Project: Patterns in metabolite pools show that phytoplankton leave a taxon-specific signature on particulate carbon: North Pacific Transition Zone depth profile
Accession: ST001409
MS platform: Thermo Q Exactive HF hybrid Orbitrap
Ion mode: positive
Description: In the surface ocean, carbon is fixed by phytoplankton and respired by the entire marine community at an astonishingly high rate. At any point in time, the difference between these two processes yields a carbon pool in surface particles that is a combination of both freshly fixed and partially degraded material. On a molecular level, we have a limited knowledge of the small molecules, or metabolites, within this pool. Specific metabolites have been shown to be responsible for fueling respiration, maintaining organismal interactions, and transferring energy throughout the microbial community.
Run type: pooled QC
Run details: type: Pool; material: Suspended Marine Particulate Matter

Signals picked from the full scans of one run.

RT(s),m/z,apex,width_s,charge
432,403.058,5.0e4,8,-
432,288.290,4.2e4,25,-
432,212.895,4.2e4,34,-
432,288.144,3.8e4,14,-
432,154.061,3.3e4,12,-
433,189.123,2.3e5,20,-
433,156.077,1.9e5,33,-
433,129.066,1.5e5,23,-
433,274.151,1.3e5,54,-
433,142.086,1.2e5,17,-
433,343.189,7.3e4,10,-
433,329.280,6.0e4,21,-
433,272.970,5.8e4,11,-
433,188.128,5.6e4,17,-
433,158.081,5.6e4,16,-
433,257.165,5.4e4,15,-
433,401.090,5.1e4,6,-
433,226.108,5.0e4,5,-
433,170.129,4.8e4,19,-
433,139.058,4.8e4,18,-
433,142.123,4.5e4,9,-
433,158.154,4.4e4,16,-
433,69.071,4.3e4,7,-
433,182.129,4.3e4,10,-
433,316.285,4.2e4,10,-
433,202.108,4.1e4,18,-
433,280.121,4.0e4,17,-
433,199.181,3.9e4,15,-
433,251.985,3.7e4,11,-
433,102.075,3.2e4,14,-
434,130.050,1.5e5,10,-
434,190.108,1.4e5,23,-
434,118.419,1.2e5,4,-
434,130.967,1.1e5,19,-
434,198.124,9.0e4,36,-
434,192.123,8.2e4,13,-
434,148.097,7.0e4,29,-
434,101.108,5.9e4,21,-
434,276.093,5.4e4,27,-
434,397.912,5.3e4,20,-
434,177.077,4.4e4,4,-
434,277.088,4.4e4,21,-
435,173.129,7.7e4,24,-
435,180.102,6.1e4,16,-
435,313.044,5.3e4,18,-
435,144.077,5.1e4,56,-
435,261.160,4.9e4,19,-
435,130.134,4.6e4,14,-
435,210.076,4.5e4,11,-
435,301.176,4.0e4,14,-
435,244.119,3.9e4,5,-
436,508.158,9.2e4,7,-
436,275.143,6.9e4,27,-
436,172.133,6.7e4,19,-
436,126.091,5.9e4,16,-
436,356.938,3.7e4,16,-
436,783.240,6.8e4,16,-
436,87.092,5.2e4,20,-
437,125.090,1.6e5,25,-
437,578.274,9.1e4,13,-
437,85.085,6.9e4,4,-
437,373.962,5.6e4,21,-
437,60.064,5.1e4,9,-
438,247.167,1.7e5,48,-
438,118.179,1.4e5,9,-
438,456.884,1.2e5,25,-
438,279.889,1.1e5,49,-
438,96.058,9.7e4,51,-
438,227.139,9.0e4,15,-
438,60.082,7.7e4,7,-
438,249.123,6.3e4,18,-
439,354.940,1.5e5,14,-
439,194.887,1.4e5,19,-
439,230.140,1.3e5,24,-
439,187.108,1.3e5,28,-
439,550.708,1.3e5,7,-
439,103.087,1.2e5,21,-
439,84.045,9.2e4,30,-
439,266.223,8.5e4,33,-
440,328.624,1.8e5,4,-
440,192.888,1.7e5,58,-
440,277.890,1.1e5,17,-
440,422.185,1.0e5,7,-
440,113.084,8.4e4,11,-
440,356.279,6.5e4,25,-
442,118.205,1.7e5,7,-
443,446.865,1.1e5,19,-
444,118.123,1.9e5,63,-
444,458.882,1.0e5,28,-
444,236.916,2.4e5,62,-
444,424.186,2.2e5,89,-
444,113.108,1.9e5,82,-
444,124.044,1.4e5,12,-
444,165.071,1.3e5,9,-
444,219.899,1.2e5,62,-
444,117.066,1.2e5,7,-
444,172.097,1.2e5,17,-
444,401.248,1.0e5,57,-
444,96.045,8.5e4,30,-
445,122.071,1.7e5,81,-
